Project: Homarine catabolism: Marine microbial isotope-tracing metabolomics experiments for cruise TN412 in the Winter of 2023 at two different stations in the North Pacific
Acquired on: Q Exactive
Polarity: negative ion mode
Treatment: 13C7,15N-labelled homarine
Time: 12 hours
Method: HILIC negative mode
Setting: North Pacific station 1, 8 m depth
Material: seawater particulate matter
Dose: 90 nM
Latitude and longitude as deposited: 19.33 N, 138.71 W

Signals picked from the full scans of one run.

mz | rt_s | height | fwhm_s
185.046 | 807 | 6.5e4 | 8
180.077 | 807 | 6.4e4 | 6
176.046 | 807 | 6.3e4 | 9
95.060 | 807 | 6.1e4 | 7
230.105 | 807 | 5.8e4 | 15
135.019 | 807 | 5.7e4 | 9
115.014 | 807 | 5.5e4 | 30
96.044 | 807 | 5.4e4 | 10
82.040 | 808 | 5.5e5 | 11
82.029 | 808 | 5.0e5 | 18
90.009 | 808 | 4.6e5 | 6
81.045 | 808 | 4.1e5 | 25
110.035 | 808 | 4.0e5 | 7
124.051 | 808 | 3.4e5 | 8
93.008 | 808 | 3.2e5 | 6
149.046 | 808 | 2.7e5 | 7
86.024 | 808 | 2.5e5 | 26
97.040 | 808 | 2.4e5 | 7
146.071 | 808 | 2.3e5 | 6
98.024 | 808 | 2.0e5 | 25
125.035 | 808 | 1.8e5 | 15
173.083 | 808 | 1.8e5 | 12
69.008 | 808 | 1.7e5 | 10
119.060 | 808 | 1.4e5 | 6
137.035 | 808 | 1.4e5 | 6
96.008 | 808 | 9.4e4 | 11
225.089 | 808 | 7.5e4 | 18
204.089 | 808 | 7.1e4 | 16
133.051 | 809 | 3.4e5 | 11
220.944 | 812 | 7.4e4 | 19
258.944 | 813 | 6.2e4 | 74
230.967 | 813 | 5.6e4 | 42
84.019 | 815 | 1.1e5 | 17
174.078 | 815 | 8.0e4 | 18
79.029 | 815 | 7.8e4 | 6
145.013 | 815 | 6.0e4 | 8
71.013 | 815 | 5.6e4 | 25
61.004 | 821 | 5.6e4 | 22
95.024 | 822 | 2.2e5 | 7
89.023 | 822 | 7.8e4 | 10
104.024 | 822 | 6.1e4 | 10
133.013 | 823 | 4.3e5 | 9
61.027 | 823 | 8.2e4 | 24
135.982 | 825 | 4.9e4 | 53
90.970 | 829 | 3.7e5 | 4
310.898 | 829 | 5.9e4 | 16
133.984 | 832 | 2.2e5 | 212
253.924 | 832 | 5.1e4 | 37
175.024 | 833 | 2.3e5 | 9
124.051 | 836 | 1.4e5 | 5
61.027 | 836 | 7.3e4 | 20
152.046 | 836 | 6.3e4 | 22
80.964 | 837 | 3.6e5 | 5
179.056 | 838 | 8.2e4 | 11
120.056 | 839 | 5.0e5 | 16
105.045 | 839 | 4.8e5 | 18
121.051 | 839 | 4.1e5 | 9
131.035 | 839 | 3.6e5 | 16
130.040 | 839 | 3.5e5 | 17
118.040 | 839 | 3.1e5 | 9
163.062 | 839 | 3.1e5 | 17
122.035 | 839 | 2.8e5 | 5
171.067 | 839 | 2.7e5 | 16
157.051 | 839 | 2.4e5 | 18
103.003 | 839 | 2.2e5 | 8
144.056 | 839 | 1.7e5 | 4
146.071 | 839 | 1.4e5 | 19
133.040 | 839 | 1.3e5 | 6
119.024 | 839 | 1.2e5 | 8
161.046 | 839 | 9.7e4 | 11
158.046 | 839 | 7.1e4 | 8
162.078 | 839 | 6.4e4 | 17
201.078 | 839 | 6.4e4 | 18
135.067 | 839 | 6.2e4 | 19
107.037 | 839 | 5.6e4 | 19
123.019 | 839 | 4.9e4 | 19
61.036 | 840 | 6.7e4 | 39
121.028 | 841 | 2.0e5 | 7
311.398 | 841 | 4.8e4 | 44
160.062 | 841 | 5.2e4 | 15
238.949 | 841 | 4.6e4 | 10
230.955 | 841 | 4.6e4 | 13
190.974 | 842 | 4.0e5 | 176
124.051 | 842 | 1.9e5 | 16
108.019 | 842 | 1.7e5 | 11
125.035 | 842 | 1.2e5 | 9
164.082 | 842 | 5.9e4 | 23
79.029 | 842 | 5.7e4 | 17
311.897 | 843 | 7.1e4 | 21
115.003 | 843 | 6.8e4 | 17
300.924 | 843 | 6.5e4 | 35
72.008 | 843 | 5.3e4 | 19
256.424 | 843 | 4.6e4 | 20
133.013 | 844 | 4.3e5 | 9
166.061 | 844 | 5.8e4 | 19
165.077 | 844 | 5.6e4 | 24
254.924 | 844 | 5.3e4 | 19
174.078 | 844 | 5.1e4 | 24
230.967 | 844 | 4.7e4 | 14
76.990 | 845 | 4.5e5 | 114
90.970 | 845 | 3.8e5 | 19
288.958 | 845 | 5.0e4 | 10
120.019 | 846 | 5.0e4 | 22
104.024 | 847 | 5.1e4 | 7
61.004 | 848 | 5.3e4 | 25
312.398 | 848 | 4.8e4 | 21
145.051 | 849 | 5.6e5 | 7
136.051 | 849 | 4.1e5 | 19
148.051 | 849 | 4.0e5 | 18
122.035 | 849 | 3.1e5 | 11
121.051 | 849 | 3.1e5 | 9
90.009 | 849 | 2.8e5 | 4
147.067 | 849 | 2.3e5 | 15
110.035 | 849 | 1.9e5 | 8
119.060 | 849 | 1.0e5 | 5
185.083 | 849 | 7.7e4 | 21
161.082 | 849 | 7.6e4 | 24
139.050 | 849 | 6.9e4 | 21
84.019 | 849 | 6.8e4 | 19
200.094 | 849 | 6.8e4 | 24
98.035 | 849 | 6.4e4 | 19
127.050 | 849 | 5.9e4 | 19
113.035 | 849 | 5.7e4 | 14
84.027 | 849 | 5.6e4 | 8
169.051 | 849 | 5.1e4 | 9
76.003 | 849 | 5.1e4 | 8
112.039 | 849 | 5.0e4 | 7
61.017 | 850 | 3.0e5 | 11
71.013 | 851 | 4.6e4 | 31
156.000 | 852 | 7.3e4 | 45
61.002 | 858 | 1.9e5 | 5
61.017 | 858 | 8.5e4 | 15
173.977 | 860 | 4.8e4 | 24
61.027 | 861 | 7.0e4 | 51
310.898 | 862 | 6.7e4 | 40
256.922 | 862 | 5.5e4 | 19
192.972 | 863 | 1.6e5 | 198
61.036 | 865 | 5.9e4 | 53
337.906 | 865 | 4.6e4 | 30
132.056 | 866 | 3.9e5 | 4
92.024 | 866 | 2.6e5 | 5
68.013 | 866 | 2.1e5 | 6
82.029 | 866 | 1.7e5 | 6
122.035 | 866 | 1.7e5 | 7
118.040 | 866 | 1.5e5 | 7
111.055 | 866 | 1.3e5 | 6
110.035 | 866 | 1.1e5 | 7
61.002 | 866 | 8.7e4 | 4
144.056 | 866 | 5.5e4 | 6
254.425 | 866 | 5.0e4 | 38
90.970 | 868 | 4.2e5 | 24
141.001 | 869 | 8.7e4 | 49
193.973 | 869 | 5.5e4 | 14
116.927 | 871 | 2.2e5 | 83
214.082 | 871 | 1.3e5 | 7
148.961 | 871 | 1.1e5 | 43
61.005 | 873 | 5.5e4 | 22
61.017 | 874 | 2.0e5 | 6
253.925 | 875 | 4.9e4 | 22
237.124 | 876 | 4.6e4 | 42
107.035 | 879 | 4.4e5 | 4
157.051 | 879 | 9.3e4 | 21
186.078 | 879 | 5.6e4 | 13
137.035 | 879 | 4.8e4 | 20
242.933 | 879 | 4.7e4 | 5
90.970 | 879 | 3.8e5 | 7
68.013 | 880 | 2.3e5 | 4
82.029 | 880 | 1.6e5 | 5
191.975 | 880 | 1.6e5 | 131
138.066 | 880 | 6.4e4 | 18
152.046 | 880 | 5.4e4 | 15
125.035 | 880 | 5.4e4 | 14
256.423 | 883 | 5.5e4 | 27
122.035 | 885 | 1.1e5 | 6
107.024 | 885 | 9.5e4 | 20
124.051 | 885 | 8.2e4 | 16
175.062 | 885 | 6.9e4 | 20
156.000 | 885 | 6.9e4 | 24
94.992 | 885 | 5.0e4 | 72
107.035 | 886 | 4.9e5 | 9
121.051 | 886 | 1.5e5 | 16
187.062 | 886 | 5.3e4 | 9
135.055 | 886 | 5.3e4 | 7
61.017 | 889 | 2.4e5 | 6
123.055 | 889 | 1.0e5 | 16
121.040 | 889 | 6.1e4 | 8
83.024 | 890 | 4.9e5 | 12
68.013 | 890 | 2.1e5 | 12
82.040 | 890 | 1.5e5 | 16
82.029 | 890 | 1.4e5 | 8
134.035 | 890 | 1.2e5 | 16
110.035 | 890 | 9.5e4 | 17
108.019 | 890 | 6.8e4 | 12
162.067 | 890 | 6.7e4 | 19
189.078 | 890 | 6.5e4 | 20
97.040 | 890 | 5.8e4 | 14
149.046 | 890 | 5.6e4 | 18
312.897 | 890 | 5.0e4 | 6
140.965 | 893 | 1.2e5 | 39
150.066 | 893 | 1.0e5 | 21
90.970 | 893 | 4.2e5 | 13
173.082 | 895 | 4.9e4 | 16
200.986 | 898 | 1.8e5 | 4
61.017 | 899 | 4.5e5 | 8
118.941 | 899 | 4.4e5 | 5
61.017 | 900 | 2.6e5 | 6
157.015 | 901 | 3.6e5 | 129
138.937 | 901 | 3.5e5 | 6
61.001 | 902 | 4.5e5 | 6
92.024 | 904 | 5.4e5 | 8
103.998 | 904 | 5.3e5 | 12
100.959 | 908 | 5.3e5 | 16
152.917 | 909 | 2.7e5 | 21
195.931 | 910 | 5.1e5 | 16
532.769 | 910 | 3.3e5 | 7
138.937 | 912 | 5.2e5 | 22
66.009 | 912 | 3.7e5 | 6
249.977 | 912 | 3.6e5 | 41
61.017 | 916 | 2.6e5 | 10
96.870 | 917 | 1.9e5 | 10
61.001 | 919 | 5.3e5 | 20
115.075 | 919 | 2.5e5 | 36
255.233 | 920 | 2.3e5 | 12
158.007 | 921 | 3.5e5 | 5
81.045 | 922 | 5.1e5 | 10
150.066 | 922 | 3.4e5 | 10
110.035 | 922 | 3.2e5 | 13
75.008 | 922 | 2.4e5 | 6
74.024 | 922 | 2.0e5 | 13
121.040 | 922 | 1.8e5 | 19
143.107 | 923 | 1.3e5 | 10
118.941 | 924 | 4.8e5 | 18
141.001 | 924 | 1.6e5 | 18
61.017 | 925 | 5.0e5 | 6
93.008 | 925 | 1.8e5 | 12
92.024 | 926 | 5.6e5 | 13
136.051 | 926 | 4.9e5 | 5
122.035 | 926 | 3.7e5 | 21
134.035 | 926 | 3.4e5 | 21
107.024 | 926 | 3.3e5 | 10
95.024 | 926 | 3.0e5 | 17
65.997 | 926 | 3.0e5 | 10
111.055 | 926 | 2.7e5 | 4
175.062 | 926 | 1.8e5 | 11
67.029 | 926 | 1.8e5 | 9
152.046 | 926 | 1.3e5 | 6
113.034 | 926 | 1.2e5 | 6
99.019 | 926 | 1.1e5 | 11
160.051 | 926 | 1.0e5 | 17
115.039 | 926 | 8.5e4 | 9
87.044 | 927 | 3.2e5 | 10
124.051 | 927 | 2.6e5 | 4
98.024 | 927 | 1.8e5 | 15
91.021 | 927 | 1.7e5 | 103
173.083 | 927 | 1.3e5 | 9
434.815 | 927 | 1.2e5 | 8
89.013 | 927 | 1.1e5 | 9
138.019 | 927 | 8.6e4 | 9
144.056 | 928 | 1.5e5 | 10
98.035 | 928 | 8.0e4 | 8
61.001 | 929 | 3.9e5 | 7
434.801 | 929 | 1.9e5 | 9
88.987 | 929 | 1.7e5 | 4
166.054 | 929 | 1.6e5 | 297
435.800 | 929 | 1.3e5 | 7
325.849 | 930 | 1.2e5 | 10
114.019 | 931 | 1.0e5 | 9
133.040 | 931 | 9.9e4 | 12
326.848 | 931 | 7.5e4 | 8
201.078 | 931 | 6.4e4 | 10
446.787 | 931 | 6.1e4 | 5
154.965 | 932 | 9.2e4 | 10
283.638 | 932 | 4.6e4 | 368
163.062 | 933 | 2.9e5 | 7
336.834 | 933 | 1.4e5 | 8
116.024 | 933 | 1.2e5 | 11
121.028 | 933 | 1.1e5 | 22
164.046 | 933 | 8.7e4 | 3
129.091 | 933 | 8.4e4 | 17
276.866 | 933 | 7.2e4 | 9
160.062 | 933 | 5.7e4 | 7
100.039 | 933 | 5.6e4 | 7
88.987 | 934 | 4.5e5 | 6
87.044 | 934 | 2.2e5 | 8
256.877 | 934 | 1.3e5 | 17
161.083 | 934 | 5.6e4 | 8
288.351 | 935 | 4.9e4 | 9
61.036 | 936 | 8.3e4 | 28
212.019 | 936 | 4.8e4 | 9
61.001 | 937 | 3.4e5 | 5
128.967 | 938 | 1.4e5 | 13
196.928 | 938 | 6.9e4 | 29
71.013 | 943 | 4.9e4 | 46
238.879 | 947 | 4.9e4 | 22
254.919 | 947 | 4.7e4 | 23
148.112 | 948 | 4.7e4 | 28
234.923 | 949 | 5.7e4 | 45
105.045 | 951 | 5.3e5 | 10
136.051 | 951 | 5.2e5 | 10
82.040 | 951 | 5.0e5 | 9
122.035 | 951 | 4.8e5 | 12
131.035 | 951 | 4.8e5 | 10
82.029 | 951 | 4.6e5 | 9
121.051 | 951 | 4.5e5 | 17
163.062 | 951 | 4.3e5 | 18
134.035 | 951 | 4.1e5 | 17
123.055 | 951 | 3.7e5 | 6
150.066 | 951 | 3.6e5 | 6
157.051 | 951 | 3.2e5 | 10
95.024 | 951 | 3.2e5 | 7
90.009 | 951 | 3.2e5 | 16
133.051 | 951 | 3.1e5 | 18
107.024 | 951 | 2.4e5 | 12
175.062 | 951 | 2.3e5 | 17
121.040 | 951 | 2.3e5 | 6
149.046 | 951 | 1.7e5 | 13
144.056 | 951 | 1.7e5 | 10
119.024 | 951 | 1.6e5 | 11
146.071 | 951 | 1.6e5 | 12
187.062 | 951 | 1.4e5 | 13
134.071 | 951 | 1.3e5 | 9
96.056 | 951 | 1.3e5 | 22
173.046 | 951 | 1.3e5 | 12
172.062 | 951 | 1.2e5 | 11
135.055 | 951 | 1.2e5 | 7
146.035 | 951 | 1.1e5 | 16
190.073 | 951 | 1.1e5 | 8
176.932 | 951 | 1.0e5 | 43
152.046 | 951 | 1.0e5 | 16
160.062 | 951 | 9.9e4 | 12
98.035 | 951 | 9.8e4 | 9
104.024 | 951 | 8.8e4 | 16
183.067 | 951 | 8.7e4 | 10
161.082 | 951 | 8.7e4 | 10
216.089 | 951 | 8.6e4 | 9
137.046 | 951 | 8.4e4 | 12
127.050 | 951 | 8.3e4 | 10
178.062 | 951 | 7.9e4 | 4
201.078 | 951 | 7.8e4 | 14
135.030 | 951 | 7.7e4 | 5
133.059 | 951 | 7.7e4 | 29
139.050 | 951 | 7.7e4 | 19
79.029 | 951 | 7.6e4 | 15
135.067 | 951 | 7.5e4 | 6
164.082 | 951 | 7.4e4 | 15
188.057 | 951 | 7.4e4 | 16
151.062 | 951 | 7.3e4 | 16
210.078 | 951 | 7.1e4 | 15
151.050 | 951 | 6.6e4 | 15
115.029 | 951 | 6.2e4 | 15
205.073 | 951 | 5.8e4 | 14
156.056 | 951 | 5.8e4 | 23
225.089 | 951 | 5.7e4 | 10
230.105 | 951 | 5.1e4 | 14
203.093 | 951 | 4.7e4 | 15
157.011 | 951 | 4.6e4 | 8
252.921 | 952 | 1.1e5 | 35
120.019 | 952 | 5.8e4 | 28
194.930 | 954 | 2.0e5 | 38
117.019 | 954 | 5.6e4 | 26
61.003 | 956 | 1.6e5 | 4
61.017 | 956 | 1.1e5 | 13
185.083 | 956 | 7.0e4 | 11
120.056 | 956 | 5.0e5 | 11
130.040 | 956 | 3.6e5 | 16
118.040 | 956 | 3.3e5 | 17
171.067 | 956 | 2.8e5 | 19
159.067 | 956 | 2.7e5 | 17
93.008 | 956 | 1.9e5 | 17
198.078 | 956 | 9.9e4 | 10
158.046 | 956 | 6.5e4 | 6
107.037 | 956 | 5.4e4 | 14
117.045 | 956 | 5.3e4 | 9
191.093 | 956 | 5.3e4 | 15
253.922 | 956 | 4.7e4 | 33
145.051 | 958 | 4.7e5 | 6
66.009 | 958 | 3.5e5 | 16
110.035 | 958 | 2.6e5 | 6
124.051 | 958 | 2.1e5 | 6
162.066 | 958 | 2.1e5 | 5
147.067 | 958 | 2.1e5 | 8
186.078 | 958 | 2.1e5 | 12
108.019 | 958 | 1.8e5 | 7
177.078 | 958 | 1.5e5 | 4
189.078 | 958 | 1.5e5 | 10
116.024 | 958 | 1.3e5 | 5
125.035 | 958 | 1.2e5 | 7
111.019 | 958 | 1.2e5 | 9
175.024 | 958 | 1.1e5 | 10
123.019 | 958 | 8.2e4 | 15
94.004 | 958 | 7.0e4 | 4
140.046 | 958 | 6.9e4 | 6
200.094 | 958 | 6.5e4 | 15
174.067 | 958 | 6.4e4 | 28
138.030 | 958 | 6.1e4 | 12
108.039 | 958 | 5.9e4 | 6
150.030 | 958 | 5.2e4 | 16
154.061 | 958 | 4.9e4 | 8
158.072 | 958 | 4.9e4 | 9
179.057 | 958 | 4.7e4 | 9
